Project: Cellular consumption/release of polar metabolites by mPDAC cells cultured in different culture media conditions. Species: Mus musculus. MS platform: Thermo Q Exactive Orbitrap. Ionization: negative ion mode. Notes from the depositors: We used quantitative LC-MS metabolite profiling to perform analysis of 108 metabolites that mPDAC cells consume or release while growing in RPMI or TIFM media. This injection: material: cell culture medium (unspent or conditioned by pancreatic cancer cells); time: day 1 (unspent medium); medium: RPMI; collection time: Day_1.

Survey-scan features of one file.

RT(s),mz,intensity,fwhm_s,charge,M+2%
631,141.020,4.1e4,27,-,-
631,74.222,2.5e4,18,-,-
631,189.042,2.4e4,21,-,-
631,85.187,2.1e4,12,-,-
631,115.952,2.0e4,6,-,-
631,85.211,2.0e4,13,-,-
631,271.419,1.9e4,7,-,-
632,332.080,4.1e4,7,-,-
632,306.084,3.5e4,5,-,-
633,469.131,5.1e4,7,-,-
633,159.615,3.6e4,19,-,-
633,305.081,3.3e4,11,-,-
633,256.744,2.4e4,53,-,-
634,166.083,1.8e5,12,-,-
634,191.021,1.1e5,30,-,-
634,137.048,6.7e4,7,-,-
634,369.978,3.0e4,14,-,-
634,250.851,2.7e4,36,-,-
634,75.477,1.8e4,19,-,-
636,294.075,3.6e4,10,-,-
636,395.750,2.2e4,39,-,-
636,201.637,2.0e4,8,-,-
636,115.958,1.9e4,13,-,-
636,81.197,1.9e4,12,-,-
637,137.041,1.9e5,14,-,-
637,118.034,1.6e5,14,-,-
637,269.083,1.4e5,10,-,-
637,436.059,8.0e4,14,-,-
637,133.028,6.8e4,13,-,-
637,114.020,5.9e4,18,-,-
637,313.047,5.5e4,10,-,-
637,91.031,4.0e4,17,-,-
637,74.025,3.8e4,10,-,-
637,140.073,3.3e4,25,-,-
637,235.971,2.9e4,14,-,-
637,472.081,2.8e4,10,-,-
637,237.872,2.6e4,26,-,-
637,133.993,2.2e4,12,-,-
637,113.226,1.9e4,19,-,-
637,94.773,1.9e4,13,-,-
638,273.096,2.2e5,11,-,-
638,317.061,1.1e5,8,-,-
638,179.031,1.1e5,11,-,-
638,88.041,9.6e4,15,-,-
638,154.013,9.1e4,15,-,-
638,454.113,7.2e4,8,-,-
638,287.052,5.6e4,8,-,-
638,209.061,4.9e4,10,-,-
638,222.064,4.3e4,12,-,-
638,94.993,3.7e4,19,-,-
638,240.019,3.4e4,12,-,-
638,350.364,3.1e4,18,-,-
638,294.403,2.8e4,11,-,-
638,125.902,2.0e4,10,-,-
638,93.007,1.9e4,17,-,-
639,115.004,1.6e5,11,-,-
639,312.008,1.1e5,19,-,-
639,450.099,6.1e4,8,-,-
639,220.027,5.0e4,14,-,-
639,121.037,4.9e4,10,-,-
639,423.937,3.6e4,26,-,-
639,339.043,3.4e4,12,-,-
639,413.985,3.0e4,12,-,-
639,384.526,2.8e4,12,-,-
639,140.244,2.7e4,13,-,-
639,341.014,2.6e4,8,-,-
639,85.207,2.4e4,14,-,-
639,165.602,2.4e4,16,-,-
639,446.085,2.4e4,6,-,-
639,261.053,2.3e4,10,-,-
639,92.471,2.1e4,77,-,-
639,115.986,2.0e4,11,-,-
639,484.931,1.8e4,12,-,-
639,753.650,1.8e4,15,-,-
640,136.031,8.6e4,13,-,-
640,167.059,4.6e4,20,-,-
640,136.055,4.3e4,12,-,-
640,136.068,3.9e4,10,-,-
640,523.377,3.7e4,66,-,-
640,553.862,3.4e4,10,-,-
640,146.083,3.1e4,43,-,-
640,337.002,2.6e4,7,-,-
640,232.614,2.5e4,30,-,-
640,127.949,2.5e4,24,-,-
640,75.037,2.4e4,13,-,-
642,123.038,7.0e4,13,-,-
642,309.008,6.4e4,11,-,-
642,320.997,4.1e4,18,-,-
642,315.090,3.9e4,14,-,-
642,490.202,3.2e4,12,-,-
642,586.758,2.2e4,14,-,-
643,136.028,1.3e5,5,-,-
643,136.058,1.3e5,6,-,-
643,383.976,9.8e4,17,1,-
643,117.058,4.3e4,11,-,-
643,236.046,4.2e4,8,-,-
643,192.913,3.9e4,28,-,-
643,88.989,2.3e4,12,-,-
643,138.019,2.2e4,17,-,-
643,158.589,2.0e4,8,-,-
643,261.046,1.9e4,12,-,-
643,130.846,1.8e4,10,-,-
643,541.280,1.8e4,5,-,-
644,311.010,1.7e5,19,1,-
644,128.046,7.6e4,10,-,-
644,198.019,7.5e4,17,-,-
644,166.016,7.2e4,10,-,-
644,196.039,6.8e4,11,-,-
644,273.885,3.5e4,16,-,-
644,465.966,3.2e4,24,-,-
644,662.401,2.9e4,19,-,-
644,194.006,2.6e4,16,-,-
644,167.047,2.5e4,10,-,-
644,292.202,2.0e4,28,-,-
645,385.043,5.4e4,7,-,-
645,159.558,5.1e4,14,-,-
645,122.026,4.6e4,34,-,-
645,263.991,4.1e4,17,-,-
645,362.998,3.7e4,7,-,-
645,295.000,3.4e4,12,-,-
645,191.058,2.1e4,25,-,-
645,464.222,2.0e4,11,-,-
646,308.101,2.1e5,12,1,-
646,118.042,2.0e5,18,-,-
646,272.885,1.1e5,35,-,-
646,353.152,9.0e4,16,-,-
646,638.236,3.7e4,11,-,-
646,281.140,3.1e4,8,-,-
646,77.970,2.6e4,38,-,-
648,355.013,2.1e5,12,1,-
648,73.048,3.1e4,16,-,-
648,668.164,2.7e4,13,-,-
648,166.027,2.7e4,31,-,-
648,334.000,2.6e4,12,-,-
648,206.064,1.8e4,10,-,-
649,285.021,4.7e4,13,-,-
649,307.102,3.2e4,10,-,-
649,179.040,2.8e4,7,-,-
649,120.249,2.2e4,5,-,-
650,325.030,1.6e5,25,-,-
650,623.138,1.5e5,12,-,-
650,175.026,1.4e5,16,-,-
650,183.050,1.3e5,12,-,-
650,181.040,8.3e4,6,-,-
650,94.992,5.9e4,45,-,-
650,210.092,2.5e4,11,-,-
650,303.016,2.0e4,7,-,-
650,319.138,2.0e4,11,-,-
650,183.062,1.9e4,6,-,-
651,432.991,1.0e5,11,-,-
651,281.012,9.4e4,14,-,-
651,403.008,3.8e4,19,-,-
651,645.118,3.6e4,12,-,-
651,354.028,2.7e4,14,-,-
651,398.876,2.4e4,18,-,-
652,134.037,9.6e4,11,-,-
652,326.014,7.1e4,8,-,-
652,144.031,5.9e4,66,-,-
652,403.992,2.9e4,7,-,-
652,256.022,2.8e4,11,-,-
652,319.029,2.3e4,18,-,-
652,215.034,2.3e4,12,-,-
652,138.021,2.2e4,11,-,-
652,204.915,1.9e4,14,-,-
654,180.062,1.8e5,13,-,-
654,254.884,1.8e5,29,-,-
654,94.978,1.1e5,8,-,-
654,276.934,8.3e4,29,-,-
654,278.002,8.2e4,13,-,-
654,195.907,7.8e4,36,-,-
654,228.933,5.6e4,22,-,-
654,287.913,3.5e4,16,-,-
654,256.238,2.7e4,19,-,-
654,227.130,2.5e4,26,-,-
654,335.079,2.3e4,8,-,-
654,130.958,2.1e4,12,-,-
654,271.089,2.0e4,12,-,-
654,284.140,1.9e4,10,-,-
655,286.914,1.9e5,18,-,-
655,188.941,8.7e4,20,-,-
655,172.965,4.4e4,13,-,-
655,424.080,2.8e4,7,-,-
656,234.923,1.1e5,17,-,-
656,209.936,8.5e4,19,1,-
656,236.955,6.0e4,19,-,-
656,154.063,5.8e4,23,-,-
656,162.961,5.1e4,18,-,-
656,300.978,3.8e4,20,-,-
656,134.974,3.5e4,13,-,-
656,358.883,2.6e4,19,-,-
656,257.926,2.3e4,19,-,-
656,315.930,2.2e4,16,-,-
656,170.084,2.1e4,11,-,-
656,297.919,2.1e4,19,-,-
657,116.929,1.6e5,25,-,-
657,288.911,1.0e5,16,-,-
657,138.988,9.3e4,200,-,-
657,311.904,9.3e4,16,-,-
657,166.959,5.8e4,26,-,-
657,298.916,5.6e4,22,1,-
657,122.968,5.4e4,25,-,-
657,197.959,5.0e4,69,-,-
657,156.945,4.9e4,19,-,-
657,78.919,4.5e4,23,-,-
657,320.013,4.5e4,26,-,-
657,184.969,4.0e4,25,-,-
657,140.920,3.7e4,34,-,-
657,638.236,3.7e4,17,-,-
657,364.892,3.0e4,18,-,-
657,350.863,2.7e4,26,-,-
657,320.898,2.7e4,23,-,-
657,335.904,2.2e4,23,-,-
657,391.911,2.0e4,17,-,-
658,233.926,1.6e5,18,1,-
658,292.893,1.1e5,18,-,-
658,312.901,5.6e4,14,-,-
658,370.871,5.5e4,17,1,-
658,155.948,5.2e4,19,-,-
658,94.985,5.0e4,22,-,-
658,277.966,4.8e4,29,-,-
658,332.862,3.6e4,26,-,-
658,330.864,3.5e4,25,-,-
658,185.078,2.0e4,18,-,-
658,116.072,1.9e4,22,-,-
658,753.668,1.8e4,11,-,-
660,252.886,1.5e5,28,-,-
660,206.952,2.5e4,23,-,-
660,293.893,2.3e4,13,-,-
660,326.030,2.1e4,17,-,-
660,460.963,2.0e4,10,-,-
660,361.092,1.9e4,7,-,-
660,294.890,1.8e4,13,-,-
661,298.095,5.7e4,12,-,-
661,115.004,5.3e4,5,-,-
661,263.146,4.5e4,13,-,-
661,211.933,3.7e4,18,-,-
661,196.905,3.4e4,18,-,-
661,94.994,3.0e4,23,-,-
661,341.112,3.0e4,24,-,-
661,188.094,2.6e4,30,-,-
661,127.898,2.3e4,8,-,-
661,268.903,2.1e4,18,-,-
661,255.883,1.9e4,22,-,-
662,313.933,1.6e5,20,-,-
662,178.052,1.3e5,12,-,-
662,172.952,5.9e4,16,-,-
662,80.917,4.5e4,29,-,-
662,142.918,3.9e4,25,-,-
662,159.067,2.5e4,18,-,-
662,281.110,2.0e4,6,-,-
663,261.000,1.7e5,12,-,-
663,120.013,1.2e5,19,-,-
663,258.923,7.3e4,24,-,-
663,286.164,6.9e4,12,-,-
663,172.953,5.3e4,6,-,-
663,300.993,5.1e4,10,-,-
663,237.952,4.3e4,18,-,-
663,366.966,4.1e4,12,-,-
663,490.962,3.8e4,10,-,-
663,344.983,3.3e4,10,-,-
663,212.930,3.1e4,16,-,-
663,220.938,3.0e4,19,-,-
663,135.031,2.6e4,18,-,-
663,275.937,2.4e4,20,-,-
663,172.026,2.1e4,30,-,-
664,132.924,7.2e4,42,-,-
664,336.901,7.2e4,25,1,-
664,150.025,4.9e4,8,-,-
664,150.039,3.6e4,7,-,-
664,314.933,3.2e4,8,-,-
664,117.930,2.7e4,19,-,-
664,123.990,2.5e4,25,-,-
664,159.615,2.1e4,40,-,-
666,247.032,2.1e5,11,-,-
666,149.029,2.1e5,8,-,-
666,401.977,1.4e5,7,-,-
666,411.093,6.3e4,24,-,-
666,412.985,6.3e4,10,-,-
666,151.986,3.6e4,12,-,-
666,269.121,3.1e4,11,-,-
666,662.392,2.4e4,7,-,-
667,160.026,9.8e4,11,-,-
667,152.036,5.5e4,10,-,-
667,304.119,4.3e4,5,-,-
667,78.959,3.2e4,8,-,-
667,349.995,2.9e4,6,-,-
668,253.926,1.4e5,4,-,-
668,334.101,1.2e5,11,-,-
668,236.046,1.0e5,7,-,-
668,352.112,8.0e4,6,-,-
668,307.119,4.9e4,8,-,-
668,209.069,2.8e4,10,-,-
668,311.171,2.4e4,17,-,-
668,162.050,2.0e4,13,-,-
669,336.996,1.6e5,5,-,-
669,248.010,1.1e5,5,-,-
669,234.022,6.6e4,4,-,-
669,176.945,5.4e4,4,-,-
669,158.945,5.1e4,6,-,-
669,401.072,3.2e4,16,-,-
670,140.013,2.1e5,13,-,-
670,412.860,1.2e5,5,-,-
670,274.874,8.1e4,5,-,-
670,255.914,7.8e4,5,-,-
670,256.912,6.5e4,5,-,-
670,472.826,6.1e4,4,-,-
670,256.919,4.9e4,4,-,-
670,96.961,4.4e4,5,-,-
670,450.090,3.7e4,28,-,-
670,334.024,3.0e4,5,-,-
670,553.922,2.1e4,7,-,-
672,96.978,1.4e5,16,-,-
672,474.816,7.5e4,6,-,-
672,492.826,7.0e4,6,-,-
672,430.870,5.2e4,5,-,-
672,279.024,3.5e4,10,-,-
672,104.004,2.9e4,41,-,-
672,237.991,2.8e4,7,-,-
672,409.149,2.1e4,21,-,-
673,458.856,4.2e4,18,-,-
674,414.849,1.8e5,18,-,-
674,194.998,5.5e4,12,-,-
674,432.079,2.8e4,21,-,-
674,157.124,2.5e4,35,-,-
674,260.912,2.0e4,6,-,-
675,96.961,8.7e4,6,-,-
675,140.978,8.6e4,13,-,-
675,684.838,3.3e4,10,-,-
675,96.995,2.4e4,11,-,-
676,103.004,1.8e5,15,-,-
676,608.841,1.6e5,13,-,-
676,201.977,7.6e4,16,-,-
676,496.866,4.9e4,11,-,-
676,84.012,3.9e4,17,-,-
676,767.782,2.9e4,9,-,-
676,294.874,2.7e4,12,-,-
676,779.755,2.7e4,13,-,-
676,73.233,2.3e4,11,-,-
676,490.885,2.0e4,9,-,-
678,118.952,1.7e5,19,-,-
678,586.859,1.3e5,11,-,-
678,136.963,7.7e4,17,-,-
678,200.945,6.0e4,21,-,-
678,730.766,4.8e4,16,-,-
678,804.798,4.7e4,10,-,-
678,638.210,3.3e4,15,-,-
678,152.928,3.1e4,11,-,-
678,816.770,2.8e4,9,-,-
678,612.806,2.3e4,12,-,-
678,292.202,2.2e4,70,-,-
678,926.721,2.1e4,9,-,-
678,681.777,1.8e4,16,-,-
679,706.821,8.0e4,12,-,-
679,158.926,4.0e4,13,-,-
679,132.947,3.8e4,15,-,-
679,828.743,3.3e4,15,-,-
679,106.014,2.9e4,12,-,-
679,631.805,2.4e4,12,-,-
679,139.981,2.3e4,15,-,-
679,178.886,2.2e4,21,-,-
679,433.860,2.1e4,10,-,-
679,110.025,2.1e4,23,-,-
680,510.863,2.1e5,18,-,-
680,96.973,2.0e5,12,1,87
680,96.968,1.6e5,11,-,-
680,180.953,8.5e4,21,-,-
680,632.787,7.0e4,18,-,-
680,197.897,5.2e4,21,-,-
680,96.984,4.5e4,5,-,-
680,266.969,4.2e4,10,-,-
680,292.943,4.2e4,9,-,-
680,728.802,3.9e4,17,-,-
680,178.941,3.4e4,12,-,-
680,212.891,3.3e4,23,-,-
680,398.889,2.4e4,12,-,-
680,662.409,2.1e4,13,-,-
681,216.930,1.8e5,37,-,-
681,620.814,2.8e4,16,-,-
681,194.902,2.7e4,16,-,-
681,865.183,2.7e4,38,-,-
681,662.392,2.1e4,7,-,-
683,534.808,7.4e4,22,-,-
683,630.824,5.3e4,24,-,-
683,137.020,5.0e4,7,-,-
683,96.981,4.3e4,18,-,-
683,96.962,4.2e4,7,-,-
683,326.063,4.2e4,11,-,-
683,278.923,3.8e4,62,-,-
683,669.803,2.8e4,12,-,-
683,103.016,2.2e4,85,-,-
683,340.931,2.0e4,15,-,-
684,230.993,1.1e5,12,-,-
684,168.992,6.3e4,16,-,-
684,572.794,5.7e4,17,-,-
684,518.823,3.6e4,22,-,-
684,556.834,2.3e4,13,-,-
684,350.364,2.1e4,68,-,-
684,113.036,2.0e4,27,-,-
684,294.403,1.8e4,24,-,-
685,314.908,2.0e5,28,-,-
